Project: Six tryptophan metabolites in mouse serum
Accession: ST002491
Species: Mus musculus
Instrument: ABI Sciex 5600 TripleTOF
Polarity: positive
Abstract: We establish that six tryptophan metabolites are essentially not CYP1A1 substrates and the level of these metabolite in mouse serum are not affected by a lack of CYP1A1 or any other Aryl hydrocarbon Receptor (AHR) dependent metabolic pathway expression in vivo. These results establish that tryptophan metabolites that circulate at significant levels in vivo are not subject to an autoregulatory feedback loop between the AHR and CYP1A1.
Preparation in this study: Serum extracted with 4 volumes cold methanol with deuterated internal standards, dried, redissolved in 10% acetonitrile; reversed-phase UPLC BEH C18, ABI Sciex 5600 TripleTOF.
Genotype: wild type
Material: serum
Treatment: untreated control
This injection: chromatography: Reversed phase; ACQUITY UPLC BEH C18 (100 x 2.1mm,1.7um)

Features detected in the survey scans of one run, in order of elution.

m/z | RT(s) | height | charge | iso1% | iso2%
214.1115 | 563 | 3.1e3 | 1 | 15 | -
547.1833 | 563 | 4.6e2 | - | - | -
341.1585 | 563 | 3.1e2 | - | - | -
399.1983 | 563 | 2.5e2 | - | - | -
379.1712 | 563 | 2.3e2 | - | - | -
439.1902 | 566 | 8.5e2 | - | - | -
335.1211 | 566 | 6.4e2 | - | - | -
275.0762 | 566 | 4.1e2 | - | - | -
283.1865 | 566 | 3.3e2 | - | - | -
594.3331 | 566 | 2.9e2 | - | - | -
339.1388 | 566 | 2.9e2 | - | - | -
361.1586 | 566 | 2.2e2 | - | - | -
305.1692 | 568 | 5.3e2 | - | - | -
722.4177 | 568 | 4.9e2 | - | - | -
208.1531 | 568 | 4.3e2 | - | - | -
319.1499 | 568 | 2.7e2 | - | - | -
137.0948 | 568 | 1.8e2 | - | - | -
167.1419 | 570 | 4.4e2 | - | - | -
185.1518 | 570 | 3.9e2 | - | - | -
367.1658 | 570 | 3.3e2 | - | - | -
373.1810 | 570 | 3.1e2 | - | - | -
309.1286 | 570 | 2.4e2 | - | - | -
191.1261 | 573 | 3.6e3 | 1 | 13 | -
369.1494 | 573 | 3.5e3 | - | - | -
238.1752 | 573 | 9.1e2 | - | - | -
216.1950 | 573 | 8.7e2 | - | - | -
243.1563 | 573 | 4.7e2 | - | - | -
335.2144 | 573 | 4.3e2 | - | - | -
183.1362 | 573 | 4.3e2 | - | - | -
327.1766 | 573 | 3.4e2 | - | - | -
235.1675 | 573 | 2.8e2 | - | - | -
186.9569 | 573 | 2.8e2 | - | - | -
261.1439 | 573 | 2.7e2 | - | - | -
301.1375 | 573 | 2.4e2 | - | - | -
291.0488 | 573 | 2.2e2 | - | - | -
367.2651 | 575 | 1.2e3 | - | - | -
384.2918 | 575 | 7.0e2 | - | - | -
112.9553 | 575 | 4.2e2 | - | - | -
403.2210 | 575 | 2.6e2 | - | - | -
277.1035 | 575 | 2.6e2 | - | - | -
237.1065 | 575 | 2.5e2 | - | - | -
73.0282 | 577 | 6.6e2 | - | - | -
263.1241 | 577 | 6.2e2 | - | - | -
297.1648 | 577 | 6.1e2 | - | - | -
371.2543 | 577 | 5.2e2 | - | - | -
429.2573 | 577 | 4.4e2 | - | - | -
135.0643 | 577 | 3.8e2 | - | - | -
359.2002 | 577 | 3.2e2 | - | - | -
239.1618 | 580 | 4.2e2 | - | - | -
217.1174 | 580 | 4.0e2 | - | - | -
551.3318 | 580 | 3.1e2 | - | - | -
313.9022 | 580 | 2.0e2 | - | - | -
299.1086 | 582 | 9.4e2 | - | - | -
309.1646 | 582 | 7.3e2 | - | - | -
311.1436 | 582 | 7.0e2 | - | - | -
369.1865 | 582 | 5.4e2 | - | - | -
620.3454 | 582 | 5.0e2 | - | - | -
337.1964 | 582 | 3.8e2 | - | - | -
287.1227 | 582 | 3.5e2 | - | - | -
388.2533 | 582 | 2.8e2 | - | - | -
184.9841 | 582 | 2.3e2 | - | - | -
706.3831 | 582 | 2.2e2 | - | - | -
314.0877 | 585 | 2.9e3 | - | - | -
311.0802 | 585 | 2.3e3 | - | - | -
135.1157 | 585 | 2.2e3 | - | - | -
261.1063 | 585 | 1.1e3 | - | - | -
181.1207 | 585 | 1.1e3 | - | - | -
157.1212 | 585 | 1.1e3 | - | - | -
255.0892 | 585 | 1.1e3 | - | - | -
171.1366 | 585 | 7.9e2 | - | - | -
163.1110 | 585 | 6.5e2 | - | - | -
674.3538 | 585 | 6.1e2 | - | - | -
734.4029 | 585 | 3.7e2 | - | - | -
219.1346 | 585 | 2.5e2 | - | - | -
293.1709 | 587 | 9.4e2 | - | - | -
223.1303 | 587 | 6.8e2 | - | - | -
133.0637 | 587 | 3.1e2 | - | - | -
393.2072 | 587 | 3.0e2 | - | - | -
299.1436 | 587 | 2.9e2 | - | - | -
275.1588 | 587 | 2.5e2 | - | - | -
499.2001 | 589 | 8.9e2 | 1 | 41 | -
251.1235 | 589 | 6.8e2 | - | - | -
273.1083 | 589 | 3.6e2 | - | - | -
363.1742 | 589 | 3.3e2 | - | - | -
275.1215 | 589 | 3.2e2 | - | - | -
497.1826 | 589 | 3.1e2 | - | - | -
233.1494 | 592 | 1.1e3 | - | - | -
390.2483 | 592 | 6.1e2 | - | - | -
195.1364 | 592 | 6.0e2 | - | - | -
931.7562 | 592 | 5.8e2 | - | - | -
299.1826 | 592 | 5.2e2 | - | - | -
211.1664 | 592 | 3.8e2 | - | - | -
295.1843 | 592 | 3.7e2 | - | - | -
289.1368 | 592 | 3.6e2 | - | - | -
423.1960 | 592 | 3.6e2 | - | - | -
60.0444 | 592 | 3.6e2 | - | - | -
56.0116 | 592 | 3.3e2 | - | - | -
766.3877 | 592 | 2.8e2 | - | - | -
150.1279 | 592 | 2.1e2 | - | - | -
193.1571 | 594 | 1.1e3 | 1 | 21 | -
151.0742 | 594 | 9.6e2 | - | - | -
225.1100 | 594 | 6.4e2 | - | - | -
347.1804 | 594 | 5.4e2 | - | - | -
126.9618 | 594 | 5.4e2 | - | - | -
305.1306 | 594 | 4.5e2 | - | - | -
387.2306 | 594 | 3.6e2 | - | - | -
269.1724 | 594 | 3.5e2 | - | - | -
108.0802 | 594 | 2.4e2 | - | - | -
165.1256 | 594 | 2.3e2 | - | - | -
293.2072 | 596 | 5.4e2 | - | - | -
291.1549 | 596 | 4.9e2 | - | - | -
333.1644 | 596 | 2.8e2 | - | - | -
249.1845 | 596 | 2.5e2 | - | - | -
283.1487 | 599 | 1.2e3 | - | - | -
257.1333 | 599 | 1.1e3 | - | - | -
345.1438 | 599 | 9.9e2 | - | - | -
207.1354 | 599 | 7.1e2 | - | - | -
403.1821 | 601 | 2.0e3 | 1 | 25 | -
311.2180 | 601 | 3.6e2 | - | - | -
337.1630 | 601 | 3.3e2 | - | - | -
381.1848 | 601 | 2.9e2 | - | - | -
202.2148 | 604 | 6.0e2 | - | - | -
758.5587 | 604 | 4.8e2 | - | - | -
366.1304 | 604 | 3.6e2 | - | - | -
68.9932 | 604 | 3.4e2 | - | - | -
487.2973 | 604 | 2.8e2 | - | - | -
253.1778 | 604 | 2.7e2 | - | - | -
291.1174 | 604 | 2.3e2 | - | - | -
929.9593 | 606 | 2.6e3 | - | - | -
344.1497 | 606 | 1.0e3 | - | - | -
305.1701 | 606 | 5.1e2 | - | - | -
441.1381 | 606 | 5.1e2 | - | - | -
346.1452 | 606 | 4.5e2 | - | - | -
748.3902 | 606 | 4.5e2 | - | - | -
287.1014 | 606 | 4.2e2 | - | - | -
351.1756 | 606 | 3.9e2 | - | - | -
67.0218 | 606 | 3.6e2 | - | - | -
353.1932 | 606 | 3.4e2 | - | - | -
241.1411 | 606 | 3.4e2 | - | - | -
730.4130 | 606 | 3.0e2 | - | - | -
930.0628 | 608 | 4.2e3 | - | - | -
930.8639 | 608 | 2.9e3 | 1 | 29 | 32
972.1379 | 608 | 2.4e3 | - | - | -
972.4738 | 608 | 1.8e3 | - | - | -
972.0245 | 608 | 1.7e3 | 3 | 117 | -
775.5565 | 608 | 1.6e3 | - | - | -
846.3321 | 608 | 1.3e3 | - | - | -
932.7600 | 608 | 1.1e3 | - | - | -
971.9125 | 608 | 9.8e2 | 3 | 137 | -
847.6965 | 608 | 9.8e2 | - | - | -
775.1352 | 608 | 8.1e2 | - | - | -
934.1526 | 608 | 6.6e2 | - | - | -
971.8004 | 608 | 5.5e2 | - | - | -
812.4100 | 608 | 5.0e2 | - | - | -
846.1511 | 611 | 3.2e3 | - | - | -
845.6047 | 611 | 2.8e3 | - | - | -
929.8598 | 611 | 2.7e3 | - | - | -
845.5124 | 611 | 2.5e3 | - | - | -
775.3874 | 611 | 2.2e3 | - | - | -
932.5649 | 611 | 2.1e3 | - | - | -
932.4635 | 611 | 2.0e3 | - | - | -
932.3606 | 611 | 1.8e3 | - | - | -
932.1629 | 611 | 1.5e3 | - | - | -
775.6393 | 611 | 1.4e3 | - | - | -
847.7850 | 611 | 1.0e3 | - | - | -
934.5636 | 611 | 8.3e2 | - | - | -
931.9650 | 611 | 7.6e2 | - | - | -
934.4614 | 611 | 7.4e2 | - | - | -
935.6550 | 611 | 6.4e2 | - | - | -
933.0616 | 611 | 5.7e2 | - | - | -
95.0845 | 611 | 2.5e2 | - | - | -
315.1748 | 611 | 2.0e2 | - | - | -
209.1522 | 613 | 2.8e2 | - | - | -
353.1532 | 613 | 2.5e2 | - | - | -
341.1579 | 613 | 2.0e2 | - | - | -
262.2359 | 615 | 2.0e3 | - | - | -
441.2038 | 615 | 6.5e2 | - | - | -
359.2026 | 615 | 5.8e2 | - | - | -
325.1949 | 615 | 5.1e2 | - | - | -
385.2183 | 615 | 4.5e2 | - | - | -
336.2172 | 615 | 3.9e2 | - | - | -
335.1211 | 615 | 3.0e2 | - | - | -
269.1728 | 615 | 2.9e2 | - | - | -
194.1200 | 615 | 2.3e2 | - | - | -
69.9934 | 615 | 2.3e2 | - | - | -
321.2375 | 615 | 2.2e2 | - | - | -
213.1443 | 618 | 4.0e3 | - | - | -
972.7920 | 618 | 7.0e2 | - | - | -
301.1613 | 618 | 6.6e2 | - | - | -
295.1859 | 618 | 6.4e2 | - | - | -
282.1407 | 618 | 6.1e2 | - | - | -
568.3308 | 618 | 6.1e2 | - | - | -
522.3464 | 618 | 5.8e2 | - | - | -
275.1236 | 618 | 5.6e2 | - | - | -
235.1291 | 618 | 5.3e2 | - | - | -
323.1445 | 618 | 5.1e2 | - | - | -
333.2013 | 618 | 5.0e2 | - | - | -
247.1300 | 618 | 4.9e2 | - | - | -
227.1620 | 618 | 4.0e2 | - | - | -
319.1577 | 620 | 2.7e3 | - | - | -
